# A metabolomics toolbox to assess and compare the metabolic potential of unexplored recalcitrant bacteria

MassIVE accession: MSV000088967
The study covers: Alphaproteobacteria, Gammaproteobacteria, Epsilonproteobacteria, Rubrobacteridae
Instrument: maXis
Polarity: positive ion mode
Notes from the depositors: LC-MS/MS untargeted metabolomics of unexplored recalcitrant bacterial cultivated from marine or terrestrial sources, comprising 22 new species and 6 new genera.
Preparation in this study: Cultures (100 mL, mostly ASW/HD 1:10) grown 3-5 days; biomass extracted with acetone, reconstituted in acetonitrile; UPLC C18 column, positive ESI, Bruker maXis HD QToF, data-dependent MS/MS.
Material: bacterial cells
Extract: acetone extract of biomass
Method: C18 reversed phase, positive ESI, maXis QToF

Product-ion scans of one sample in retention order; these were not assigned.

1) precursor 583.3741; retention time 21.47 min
mz	Height
583.3734	100
242.9260	5

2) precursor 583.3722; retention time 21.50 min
mz	Height
583.3734	100
242.9261	4
226.9511	4
90.9766	3

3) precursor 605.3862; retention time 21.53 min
mz	Height
605.3860	100
265.9622	28
226.9516	10
129.9875	5

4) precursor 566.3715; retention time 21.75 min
mz	Height
226.9516	100
566.3696	41
90.9766	36
362.9262	14
158.9640	9
294.9377	5

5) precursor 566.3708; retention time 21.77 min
mz	Height
226.9514	100
90.9766	33
566.3699	31
362.9261	14
294.9392	8
158.9645	7
227.9550	3

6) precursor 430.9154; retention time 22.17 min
mz	Height
226.9513	100
158.9642	84
90.9765	63
429.3186	24
227.9558	4
159.9676	4

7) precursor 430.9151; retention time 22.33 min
mz	Height
226.9516	100
158.9640	83
90.9766	73
429.3184	22
227.9549	3

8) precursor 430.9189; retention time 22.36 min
mz	Height
226.9511	100
158.9639	99
90.9764	82
429.3184	27
227.9537	5

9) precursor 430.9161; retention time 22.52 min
mz	Height
226.9515	100
158.9640	81
90.9767	61
429.3185	20

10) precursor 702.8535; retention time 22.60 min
mz	Height
226.9514	100
90.9767	37
362.9261	25
294.9379	9
158.9631	8
430.9130	7
227.9547	3

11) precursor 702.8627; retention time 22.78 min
mz	Height
226.9510	100
90.9764	41
362.9260	26
294.9391	9
158.9636	8
430.9136	6
363.9298	3
227.9531	3

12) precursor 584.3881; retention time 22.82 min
mz	Height
584.3884	100
226.9511	17
242.9259	10
90.9767	8
158.9641	5
265.9620	5

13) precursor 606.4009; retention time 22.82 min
mz	Height
606.4006	100
265.9619	67
226.9510	31
90.9769	16
129.9874	15
85.9973	7
401.9372	6
158.9645	6
362.9253	5
294.9376	4

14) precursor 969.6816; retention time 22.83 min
mz	Height
969.6827	100
226.9510	8
90.9767	8
430.9152	6
158.9644	4
362.9281	4

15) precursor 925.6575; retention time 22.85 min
mz	Height
925.6545	100
226.9513	14
90.9766	9
158.9633	7
265.9618	4

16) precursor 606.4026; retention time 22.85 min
mz	Height
606.4016	100
265.9619	61
226.9509	32
129.9870	19
90.9762	18
85.9970	6
362.9254	4
197.9745	4
333.9486	4
266.9645	4
401.9364	3

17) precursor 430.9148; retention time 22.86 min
mz	Height
226.9513	100
158.9640	88
90.9766	66
429.3191	20
227.9559	3
159.9675	3

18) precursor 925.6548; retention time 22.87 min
mz	Height
925.6566	100
226.9517	12
90.9769	9
158.9646	5
265.9614	5
430.9138	5

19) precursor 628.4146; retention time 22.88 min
mz	Height
628.4154	100
90.9768	4

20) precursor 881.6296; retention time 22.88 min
mz	Height
881.6310	100
90.9766	8
226.9505	8

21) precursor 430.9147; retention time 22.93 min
mz	Height
226.9515	100
158.9638	81
90.9767	68
429.3174	20
227.9539	4

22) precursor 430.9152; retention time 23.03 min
mz	Height
226.9515	100
158.9640	82
90.9766	61
429.3185	21
227.9544	3

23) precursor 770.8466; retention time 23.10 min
mz	Height
226.9520	100
90.9766	47
362.9268	37
430.9137	19
294.9399	11
158.9644	11
227.9545	4

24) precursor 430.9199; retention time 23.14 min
mz	Height
226.9513	100
158.9638	83
90.9766	62
429.3182	22
227.9538	5

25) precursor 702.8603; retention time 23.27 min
mz	Height
226.9512	100
90.9767	39
362.9264	25
294.9378	9
430.9129	8
158.9636	8
227.9542	3

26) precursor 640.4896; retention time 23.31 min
mz	Height
640.4893	100
226.9511	11
265.9640	7
358.2350	5
129.9865	4

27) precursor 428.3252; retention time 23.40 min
mz	Height
226.9519	100
158.9640	79
90.9769	64
385.3082	7

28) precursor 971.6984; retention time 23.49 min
mz	Height
971.6996	100
430.9150	19
90.9765	15
226.9515	13
362.9268	11
158.9646	9
498.9006	6
566.8882	5

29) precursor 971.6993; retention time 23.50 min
mz	Height
971.7010	100
430.9141	13
90.9766	11
226.9518	8
362.9261	7
158.9648	4
498.9023	3
566.8909	3

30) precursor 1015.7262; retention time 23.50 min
mz	Height
1015.7260	100
90.9768	11
129.9878	8
430.9139	7
226.9513	7
158.9642	6
469.9249	6
401.9376	4
362.9266	4
265.9631	3

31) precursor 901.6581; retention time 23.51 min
mz	Height
901.6591	100
226.9503	5
90.9773	5

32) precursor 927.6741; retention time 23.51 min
mz	Height
927.6739	100
226.9518	3
90.9766	2
158.9642	2

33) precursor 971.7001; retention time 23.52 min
mz	Height
971.7003	100
90.9768	5
430.9136	4
362.9286	3
226.9521	3
158.9639	2
498.9011	2
689.4473	1
566.8908	1

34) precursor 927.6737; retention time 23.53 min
mz	Height
927.6734	100
226.9514	2
90.9765	2
265.9632	1
129.9881	1

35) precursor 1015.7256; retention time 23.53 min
mz	Height
1015.7239	100
90.9768	7
129.9874	5
469.9239	4
430.9127	4
226.9506	3
401.9382	3
158.9648	3
362.9258	3

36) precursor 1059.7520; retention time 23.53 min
mz	Height
1059.7502	100
90.9764	6
226.9512	6
265.9610	4

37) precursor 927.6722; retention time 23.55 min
mz	Height
927.6733	100
226.9512	2
90.9770	1
265.9627	1

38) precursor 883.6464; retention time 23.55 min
mz	Height
883.6470	100
226.9518	2
362.9259	2

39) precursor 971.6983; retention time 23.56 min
mz	Height
971.7006	100
430.9137	7
90.9768	7
226.9516	7
362.9272	6
158.9643	4
498.9016	2

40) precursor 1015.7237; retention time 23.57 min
mz	Height
1015.7256	100
226.9504	12
90.9763	10
430.9152	10
265.9622	8
158.9644	8
129.9878	8
469.9235	7
362.9269	5
401.9377	5
537.9124	4
